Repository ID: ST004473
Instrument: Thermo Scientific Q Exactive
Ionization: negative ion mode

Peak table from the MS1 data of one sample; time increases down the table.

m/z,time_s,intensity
270.943,525,2.0e5
140.963,526,3.0e5
141.082,526,7.1e4
376.907,526,4.4e4
154.940,526,7.7e4
130.061,526,4.8e4
180.926,527,4.2e4
141.071,527,2.9e5
141.069,528,2.7e5
121.072,528,4.0e4
119.075,528,8.1e4
215.129,528,1.7e5
140.964,529,3.1e5
118.993,529,9.3e4
140.953,529,9.8e4
125.900,529,3.9e4
119.076,530,9.6e4
140.954,530,8.8e4
334.896,531,5.1e4
155.063,531,7.2e4
141.070,531,3.0e5
95.010,532,4.1e4
355.920,532,4.0e4
141.080,532,8.5e4
140.963,533,3.2e5
154.940,533,7.0e4
146.909,533,4.6e4
140.954,534,8.7e4
141.081,534,9.4e4
130.061,534,4.9e4
141.070,535,3.1e5
119.076,535,9.0e4
147.023,535,4.4e4
121.072,535,4.1e4
140.963,536,3.2e5
140.953,537,9.8e4
331.959,537,4.6e4
141.071,538,3.1e5
130.061,538,5.0e4
141.082,538,9.3e4
